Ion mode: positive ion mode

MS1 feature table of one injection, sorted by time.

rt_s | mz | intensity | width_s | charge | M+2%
856 | 634.628 | 1.8e1 | 5 | 1 | -
857 | 101.067 | 2.4e1 | 5 | - | -
857 | 507.228 | 1.5e1 | 7 | - | -
857 | 426.385 | 8.6e0 | 7 | - | -
857 | 494.478 | 3.0e1 | 4 | - | -
857 | 618.421 | 1.6e1 | 5 | - | -
858 | 182.972 | 1.0e2 | 4 | - | -
858 | 634.407 | 1.7e1 | 4 | - | -
858 | 470.489 | 1.3e1 | 4 | - | -
858 | 141.959 | 2.6e1 | 4 | - | -
858 | 552.546 | 2.5e1 | 5 | - | -
858 | 464.415 | 1.9e1 | 6 | - | -
858 | 650.660 | 1.7e1 | 4 | - | -
858 | 146.990 | 1.1e1 | 3 | - | -
859 | 145.958 | 2.7e1 | 8 | - | -
859 | 137.967 | 2.0e1 | 9 | - | -
859 | 490.443 | 1.8e1 | 3 | - | -
860 | 578.196 | 8.1e1 | 4 | - | -
860 | 271.104 | 4.4e1 | 5 | - | -
860 | 138.974 | 3.1e1 | 8 | - | -
860 | 100.015 | 1.9e1 | 4 | - | -
861 | 609.617 | 1.1e1 | 4 | - | -
861 | 143.966 | 6.9e1 | 4 | - | -
861 | 443.337 | 4.8e1 | 6 | - | -
861 | 141.986 | 4.8e1 | 4 | - | -
861 | 534.498 | 2.3e1 | 3 | - | -
861 | 642.592 | 1.2e1 | 5 | - | -
861 | 505.462 | 9.9e0 | 3 | - | -
862 | 184.993 | 7.8e1 | 5 | - | -
862 | 291.123 | 2.1e1 | 4 | - | -
862 | 538.199 | 2.1e1 | 4 | - | -
862 | 442.439 | 1.3e1 | 3 | - | -
863 | 483.272 | 1.1e2 | 21 | - | -
863 | 578.208 | 9.0e1 | 4 | - | -
863 | 186.986 | 4.7e1 | 5 | - | -
863 | 165.993 | 2.7e1 | 4 | - | -
863 | 509.484 | 1.6e1 | 2 | - | -
863 | 531.251 | 1.5e1 | 3 | - | -
863 | 450.403 | 1.3e1 | 5 | - | -
863 | 676.699 | 1.1e1 | 5 | - | -
864 | 527.233 | 5.0e1 | 6 | - | -
864 | 495.481 | 1.3e1 | 6 | - | -
864 | 114.072 | 1.0e1 | 6 | - | -
864 | 223.992 | 6.9e1 | 5 | - | -
864 | 498.513 | 1.8e1 | 7 | - | -
865 | 607.177 | 2.4e1 | 5 | - | -
865 | 538.177 | 2.3e1 | 4 | - | -
865 | 583.597 | 9.0e0 | 4 | - | -
866 | 290.615 | 5.4e1 | 4 | - | -
866 | 113.018 | 4.1e1 | 12 | - | -
866 | 115.966 | 3.2e1 | 7 | - | -
866 | 548.510 | 2.8e1 | 11 | - | -
866 | 223.996 | 6.7e1 | 4 | - | -
866 | 270.100 | 5.4e1 | 4 | - | -
866 | 682.151 | 1.3e1 | 3 | - | -
867 | 302.982 | 7.5e1 | 12 | - | -
867 | 143.959 | 6.3e1 | 4 | - | -
867 | 165.998 | 2.8e1 | 6 | - | -
867 | 137.964 | 1.8e1 | 5 | - | -
867 | 102.134 | 7.1e0 | 4 | - | -
868 | 632.633 | 1.9e1 | 4 | - | -
868 | 313.905 | 1.9e1 | 6 | - | -
868 | 300.984 | 1.6e1 | 5 | - | -
868 | 112.514 | 3.6e1 | 4 | - | -
868 | 508.476 | 3.2e1 | 4 | - | -
868 | 468.447 | 3.1e1 | 4 | - | -
868 | 588.563 | 2.4e1 | 7 | - | -
868 | 100.012 | 2.2e1 | 6 | - | -
869 | 143.965 | 5.9e1 | 7 | - | -
869 | 270.104 | 5.6e1 | 5 | - | -
869 | 224.989 | 2.2e1 | 3 | - | -
869 | 524.495 | 2.0e1 | 5 | - | -
869 | 182.967 | 9.5e1 | 10 | - | -
869 | 158.968 | 2.1e1 | 4 | - | -
869 | 685.142 | 1.3e1 | 6 | - | -
870 | 490.441 | 2.1e1 | 5 | - | -
870 | 186.983 | 4.2e1 | 4 | - | -
870 | 519.473 | 1.2e1 | 4 | - | -
870 | 516.484 | 1.2e1 | 5 | - | -
870 | 188.976 | 1.0e1 | 5 | - | -
871 | 537.194 | 3.1e1 | 5 | - | -
871 | 479.447 | 1.7e1 | 6 | - | -
871 | 115.969 | 2.5e1 | 10 | - | -
871 | 575.522 | 1.6e1 | 6 | - | -
871 | 117.968 | 1.3e1 | 4 | - | -
873 | 111.524 | 6.9e1 | 6 | - | -
873 | 616.575 | 2.2e1 | 9 | - | -
873 | 440.414 | 1.1e1 | 4 | - | -
873 | 492.466 | 3.7e1 | 4 | - | -
873 | 535.509 | 1.5e1 | 4 | - | -
874 | 182.972 | 9.1e1 | 5 | - | -
874 | 110.020 | 2.9e1 | 9 | - | -
874 | 698.652 | 1.1e1 | 5 | - | -
875 | 469.447 | 1.2e1 | 6 | - | -
875 | 536.520 | 4.1e1 | 5 | - | -
875 | 524.516 | 2.9e1 | 5 | - | -
875 | 478.440 | 2.8e1 | 6 | - | -
875 | 650.634 | 1.3e1 | 5 | - | -
876 | 184.993 | 9.0e1 | 10 | - | -
876 | 506.268 | 4.3e1 | 6 | - | -
876 | 519.485 | 2.1e1 | 6 | - | -
876 | 100.015 | 2.0e1 | 4 | - | -
876 | 125.980 | 1.1e1 | 7 | - | -
877 | 494.472 | 5.2e1 | 6 | - | -
877 | 498.499 | 2.8e1 | 8 | - | -
877 | 100.011 | 2.1e1 | 9 | - | -
877 | 183.976 | 1.5e1 | 4 | - | -
878 | 622.632 | 3.5e1 | 7 | - | -
878 | 468.455 | 4.1e1 | 3 | - | -
878 | 504.447 | 3.0e1 | 7 | - | -
878 | 636.638 | 2.8e1 | 5 | - | -
878 | 145.960 | 2.6e1 | 6 | - | -
878 | 663.650 | 1.1e1 | 4 | - | -
879 | 476.418 | 1.7e1 | 9 | - | -
880 | 490.469 | 1.7e1 | 5 | - | -
880 | 637.306 | 1.1e2 | 4 | - | -
880 | 534.497 | 4.9e1 | 6 | - | -
880 | 590.574 | 4.2e1 | 5 | - | -
880 | 145.953 | 2.8e1 | 4 | - | -
880 | 424.399 | 8.2e0 | 6 | - | -
881 | 182.969 | 1.1e2 | 4 | - | -
881 | 510.510 | 4.1e1 | 7 | - | -
881 | 648.651 | 3.5e1 | 5 | - | -
881 | 550.532 | 4.1e1 | 6 | - | -
881 | 562.521 | 3.2e1 | 5 | - | -
881 | 561.531 | 2.3e1 | 4 | - | -
881 | 165.991 | 2.1e1 | 5 | - | -
881 | 138.976 | 2.1e1 | 7 | - | -
881 | 100.005 | 1.1e1 | 4 | - | -
882 | 630.574 | 1.9e1 | 4 | - | -
882 | 313.923 | 1.4e1 | 5 | - | -
882 | 114.017 | 1.2e1 | 4 | - | -
883 | 223.995 | 7.7e1 | 14 | - | -
883 | 520.499 | 5.0e1 | 5 | - | -
883 | 560.515 | 3.7e1 | 4 | - | -
883 | 611.625 | 2.0e1 | 2 | - | -
883 | 188.987 | 6.1e0 | 3 | - | -
883 | 482.478 | 4.7e1 | 3 | - | -
883 | 112.517 | 3.1e1 | 4 | - | -
883 | 593.578 | 2.0e1 | 4 | - | -
883 | 682.620 | 1.4e1 | 3 | - | -
883 | 101.963 | 1.0e1 | 5 | - | -
884 | 621.623 | 2.1e1 | 7 | - | -
884 | 640.717 | 6.0e0 | 5 | - | -
884 | 110.023 | 2.7e1 | 3 | - | -
884 | 693.711 | 9.5e0 | 6 | - | -
885 | 243.888 | 6.5e1 | 5 | - | -
885 | 554.562 | 3.7e1 | 5 | - | -
885 | 484.479 | 3.6e1 | 4 | - | -
885 | 101.070 | 3.5e1 | 7 | - | -
885 | 513.520 | 1.6e1 | 5 | - | -
886 | 564.550 | 3.9e1 | 4 | - | -
886 | 666.723 | 1.3e1 | 6 | - | -
886 | 636.645 | 3.4e1 | 5 | - | -
887 | 223.991 | 7.6e1 | 4 | - | -
887 | 518.477 | 4.8e1 | 4 | - | -
887 | 495.465 | 2.1e1 | 7 | - | -
887 | 113.969 | 1.8e1 | 5 | - | -
887 | 156.992 | 1.6e1 | 5 | - | -
887 | 680.650 | 1.5e1 | 7 | - | -
887 | 113.017 | 4.0e1 | 15 | - | -
887 | 533.496 | 2.2e1 | 7 | - | -
887 | 440.416 | 1.5e1 | 3 | - | -
888 | 592.596 | 5.8e1 | 5 | - | -
888 | 574.536 | 3.7e1 | 7 | - | -
888 | 182.969 | 9.5e1 | 6 | - | -
888 | 536.525 | 6.2e1 | 13 | - | -
888 | 582.570 | 4.8e1 | 4 | - | -
888 | 468.455 | 3.5e1 | 8 | - | -
888 | 224.989 | 1.5e1 | 4 | - | -
888 | 874.468 | 7.1e0 | 3 | - | -
889 | 512.521 | 5.1e1 | 3 | - | -
889 | 245.884 | 3.2e1 | 4 | - | -
889 | 645.633 | 1.7e1 | 4 | - | -
889 | 546.503 | 5.7e1 | 10 | - | -
889 | 492.464 | 3.8e1 | 7 | - | -
889 | 873.516 | 3.6e1 | 3 | - | -
890 | 506.476 | 5.6e1 | 6 | - | -
890 | 578.573 | 5.4e1 | 7 | - | -
890 | 521.493 | 2.5e1 | 10 | - | -
890 | 525.566 | 1.7e1 | 3 | - | -
890 | 101.005 | 1.2e1 | 4 | - | -
890 | 580.588 | 6.3e1 | 10 | - | -
890 | 594.599 | 4.6e1 | 4 | - | -
890 | 593.601 | 2.9e1 | 3 | - | -
890 | 110.022 | 2.6e1 | 4 | - | -
890 | 656.603 | 2.4e1 | 4 | - | -
890 | 607.594 | 2.2e1 | 3 | - | -
891 | 282.281 | 6.6e1 | 7 | - | -
891 | 186.988 | 5.3e1 | 5 | - | -
891 | 495.471 | 2.8e1 | 5 | - | -
891 | 454.446 | 2.8e1 | 5 | - | -
891 | 674.670 | 2.5e1 | 5 | - | -
891 | 510.499 | 6.1e1 | 4 | - | -
891 | 540.536 | 5.1e1 | 4 | - | -
891 | 483.478 | 2.5e1 | 12 | - | -
891 | 146.990 | 1.0e1 | 4 | - | -
892 | 101.071 | 4.2e1 | 11 | - | -
892 | 103.966 | 6.1e0 | 8 | - | -
892 | 520.487 | 6.0e1 | 11 | - | -
892 | 145.963 | 3.8e1 | 2 | - | -
892 | 110.023 | 2.9e1 | 4 | - | -
893 | 488.433 | 1.0e1 | 5 | - | -
893 | 141.000 | 7.6e1 | 32 | - | -
893 | 636.644 | 3.4e1 | 5 | - | -
893 | 530.464 | 2.8e1 | 5 | - | -
893 | 513.500 | 1.3e1 | 3 | - | -
894 | 576.546 | 5.9e1 | 9 | - | -
894 | 634.632 | 5.2e1 | 4 | - | -
894 | 603.579 | 2.4e1 | 6 | - | -
895 | 574.529 | 4.1e1 | 4 | - | -
895 | 544.487 | 3.3e1 | 4 | - | -
895 | 524.513 | 6.6e1 | 8 | - | -
895 | 576.557 | 6.0e1 | 5 | - | -
895 | 579.555 | 3.3e1 | 4 | - | -
895 | 676.678 | 3.0e1 | 9 | - | -
895 | 158.967 | 1.6e1 | 5 | - | -
896 | 142.993 | 3.8e1 | 11 | - | -
896 | 658.640 | 3.6e1 | 4 | - | -
896 | 124.970 | 7.4e0 | 4 | - | -
896 | 674.654 | 3.0e1 | 7 | - | -
896 | 561.521 | 2.6e1 | 13 | - | -
897 | 536.530 | 6.9e1 | 4 | - | -
897 | 243.889 | 6.9e1 | 3 | - | -
897 | 526.527 | 4.6e1 | 3 | - | -
897 | 581.587 | 3.4e1 | 4 | - | -
897 | 553.557 | 2.8e1 | 4 | - | -
897 | 101.009 | 2.4e1 | 9 | - | -
897 | 113.968 | 1.9e1 | 4 | - | -
897 | 639.667 | 1.6e1 | 5 | - | -
897 | 538.544 | 8.1e1 | 7 | - | -
897 | 522.507 | 6.4e1 | 4 | - | -
897 | 494.477 | 6.2e1 | 4 | - | -
897 | 492.467 | 4.5e1 | 7 | - | -
897 | 533.484 | 3.1e1 | 4 | - | -
897 | 627.589 | 1.3e1 | 4 | - | -
898 | 606.581 | 4.5e1 | 3 | - | -
898 | 495.465 | 2.3e1 | 6 | - | -
898 | 223.994 | 9.8e1 | 6 | - | -
898 | 550.542 | 7.7e1 | 6 | - | -
898 | 110.018 | 3.6e1 | 7 | - | -
898 | 660.646 | 3.5e1 | 6 | - | -
898 | 673.647 | 1.7e1 | 3 | - | -
899 | 564.541 | 7.6e1 | 5 | - | -
899 | 622.623 | 4.9e1 | 3 | - | -
899 | 648.661 | 3.9e1 | 4 | - | -
899 | 137.967 | 2.7e1 | 4 | - | -
899 | 715.212 | 9.1e0 | 5 | - | -
899 | 506.484 | 6.5e1 | 6 | - | -
899 | 376.320 | 2.5e1 | 4 | - | -
899 | 670.635 | 2.1e1 | 4 | - | -
900 | 186.989 | 6.7e1 | 4 | - | -
900 | 596.634 | 3.6e1 | 5 | - | -
900 | 165.994 | 5.2e1 | 4 | - | -
900 | 480.460 | 5.1e1 | 8 | - | -
900 | 632.602 | 4.9e1 | 3 | - | -
900 | 598.607 | 3.1e1 | 3 | - | -
901 | 602.557 | 4.7e1 | 5 | - | -
901 | 511.509 | 3.3e1 | 5 | - | -
901 | 490.447 | 3.0e1 | 5 | - | -
901 | 649.634 | 2.8e1 | 6 | - | -
901 | 114.016 | 2.3e1 | 5 | - | -
901 | 684.627 | 1.9e1 | 4 | - | -
901 | 102.502 | 9.1e0 | 3 | - | -
901 | 496.494 | 8.7e1 | 6 | - | -
901 | 638.625 | 3.2e1 | 5 | - | -
902 | 522.498 | 8.5e1 | 11 | - | -
902 | 675.626 | 1.7e1 | 4 | - | -
902 | 498.510 | 5.3e1 | 4 | - | -
902 | 523.520 | 3.7e1 | 5 | - | -
902 | 146.983 | 2.6e1 | 3 | - | -
902 | 684.635 | 2.3e1 | 4 | - | -
902 | 556.497 | 1.7e1 | 3 | - | -
903 | 581.588 | 4.1e1 | 4 | - | -
903 | 466.437 | 3.0e1 | 7 | - | -
903 | 552.557 | 7.1e1 | 6 | - | -
903 | 596.601 | 4.7e1 | 4 | - | -
903 | 145.953 | 3.6e1 | 5 | - | -
903 | 605.571 | 2.7e1 | 3 | - | -
904 | 542.551 | 3.7e1 | 7 | - | -
904 | 569.570 | 2.7e1 | 5 | - | -
904 | 154.970 | 2.2e1 | 5 | - | -
904 | 207.024 | 1.4e1 | 6 | - | -
904 | 695.671 | 1.3e1 | 4 | - | -
904 | 590.567 | 6.5e1 | 4 | - | -
904 | 244.890 | 1.6e1 | 6 | - | -
905 | 548.525 | 8.5e1 | 17 | - | -
905 | 580.578 | 7.2e1 | 2 | - | -
905 | 610.624 | 5.6e1 | 8 | - | -
905 | 582.606 | 5.5e1 | 6 | - | -
905 | 630.595 | 5.2e1 | 8 | - | -
905 | 518.472 | 3.7e1 | 6 | - | -
905 | 671.622 | 2.3e1 | 3 | - | -
905 | 514.527 | 2.1e1 | 5 | - | -
905 | 112.280 | 1.7e1 | 4 | - | -
905 | 570.595 | 3.2e1 | 6 | - | -
906 | 113.018 | 1.1e2 | 13 | - | -
906 | 564.558 | 8.9e1 | 7 | - | -
906 | 526.535 | 6.9e1 | 6 | - | -
906 | 676.687 | 4.3e1 | 4 | - | -
906 | 591.576 | 3.2e1 | 4 | - | -
906 | 137.965 | 3.1e1 | 6 | - | -
906 | 575.521 | 3.0e1 | 5 | - | -
906 | 654.681 | 2.2e1 | 6 | - | -
906 | 113.516 | 2.0e1 | 5 | - | -
907 | 574.539 | 6.8e1 | 13 | - | -
907 | 484.500 | 4.0e1 | 5 | - | -
907 | 663.659 | 2.8e1 | 8 | - | -
907 | 147.946 | 2.2e1 | 4 | - | -
907 | 102.508 | 1.4e1 | 4 | - | -
907 | 101.507 | 4.3e1 | 11 | - | -
907 | 583.582 | 2.8e1 | 4 | - | -
908 | 596.612 | 5.3e1 | 5 | - | -
908 | 537.515 | 4.7e1 | 4 | - | -
908 | 497.486 | 3.3e1 | 8 | - | -
908 | 490.441 | 2.7e1 | 3 | - | -
908 | 659.631 | 2.5e1 | 8 | - | -
908 | 510.505 | 9.0e1 | 4 | - | -
908 | 115.968 | 7.1e1 | 17 | - | -
908 | 622.620 | 7.1e1 | 4 | - | -
908 | 165.996 | 5.9e1 | 12 | - | -
908 | 678.666 | 4.1e1 | 4 | - | -
908 | 470.476 | 3.4e1 | 3 | - | -
908 | 603.577 | 2.8e1 | 4 | - | -
908 | 117.961 | 2.6e1 | 4 | - | -
908 | 647.660 | 2.5e1 | 5 | - | -
909 | 562.535 | 1.1e2 | 22 | - | -
909 | 566.566 | 9.4e1 | 17 | - | -
909 | 576.551 | 7.6e1 | 3 | - | -
909 | 498.501 | 5.5e1 | 4 | - | -
909 | 690.669 | 3.3e1 | 4 | - | -
909 | 100.961 | 3.1e1 | 4 | - | -
909 | 100.013 | 7.5e1 | 26 | - | -
909 | 494.479 | 6.4e1 | 7 | 1 | -
909 | 660.641 | 6.0e1 | 6 | - | -
909 | 101.074 | 5.5e1 | 11 | - | -
909 | 101.510 | 4.7e1 | 25 | - | -
909 | 650.661 | 4.7e1 | 6 | - | -
909 | 645.601 | 2.6e1 | 7 | - | -
909 | 585.494 | 1.5e1 | 3 | - | -
910 | 592.578 | 8.4e1 | 15 | - | -
911 | 101.070 | 5.5e1 | 5 | - | -
911 | 551.540 | 5.3e1 | 4 | - | -
911 | 674.657 | 4.1e1 | 2 | - | -
911 | 546.511 | 7.9e1 | 7 | 1 | -
911 | 540.544 | 7.7e1 | 4 | - | -
911 | 610.622 | 6.1e1 | 3 | - | -
911 | 142.992 | 5.7e1 | 4 | - | -
911 | 110.021 | 4.9e1 | 15 | - | -
911 | 577.552 | 4.3e1 | 6 | - | -
911 | 676.687 | 3.8e1 | 5 | - | -
911 | 515.354 | 3.5e1 | 11 | - | -
911 | 117.964 | 3.2e1 | 12 | - | -
912 | 243.892 | 6.8e1 | 3 | - | -
912 | 617.589 | 3.5e1 | 5 | - | -
912 | 284.917 | 3.2e1 | 6 | - | -
912 | 101.966 | 1.6e1 | 3 | - | -
912 | 286.927 | 1.5e1 | 5 | - | -
912 | 115.969 | 7.5e1 | 21 | - | -
912 | 532.481 | 4.8e1 | 5 | - | -
912 | 521.507 | 3.4e1 | 3 | - | -
913 | 592.589 | 9.5e1 | 5 | - | -
913 | 702.662 | 2.8e1 | 5 | - | -
913 | 370.293 | 1.3e1 | 3 | - | -
913 | 608.614 | 8.6e1 | 11 | - | -
913 | 492.475 | 4.5e1 | 4 | - | -
913 | 101.011 | 4.3e1 | 26 | - | -
913 | 598.537 | 3.8e1 | 3 | - | -
913 | 680.681 | 3.6e1 | 5 | - | -
913 | 464.437 | 2.2e1 | 4 | - | -
914 | 640.649 | 2.7e1 | 4 | - | -
914 | 476.410 | 1.8e1 | 4 | - | -
914 | 186.987 | 9.6e1 | 14 | - | -
914 | 586.528 | 6.0e1 | 4 | - | -
914 | 478.445 | 3.8e1 | 4 | - | -
915 | 510.507 | 1.1e2 | 6 | - | -
915 | 632.623 | 7.3e1 | 8 | - | -
915 | 142.997 | 5.2e1 | 6 | - | -
915 | 542.564 | 3.6e1 | 4 | - | -
915 | 576.560 | 1.0e2 | 6 | - | -
915 | 186.983 | 8.2e1 | 8 | - | -
915 | 563.546 | 5.9e1 | 3 | - | -
915 | 672.635 | 4.6e1 | 4 | - | -
915 | 110.019 | 3.6e1 | 20 | - | -
916 | 630.599 | 5.5e1 | 5 | - | -
916 | 658.621 | 5.1e1 | 4 | - | -
916 | 644.609 | 4.1e1 | 6 | - | -
916 | 692.701 | 3.5e1 | 5 | - | -
916 | 654.662 | 3.3e1 | 5 | - | -
916 | 100.960 | 2.8e1 | 6 | - | -
916 | 103.965 | 1.8e1 | 6 | - | -
916 | 620.622 | 8.7e1 | 11 | - | -
916 | 144.987 | 7.0e1 | 9 | - | -
916 | 636.647 | 6.8e1 | 5 | 1 | -
916 | 652.673 | 5.7e1 | 8 | - | -
916 | 561.528 | 4.3e1 | 4 | - | -
916 | 114.017 | 3.4e1 | 10 | - | -
916 | 689.659 | 2.0e1 | 4 | - | -
917 | 534.504 | 8.7e1 | 11 | - | -
917 | 634.635 | 8.5e1 | 2 | - | -
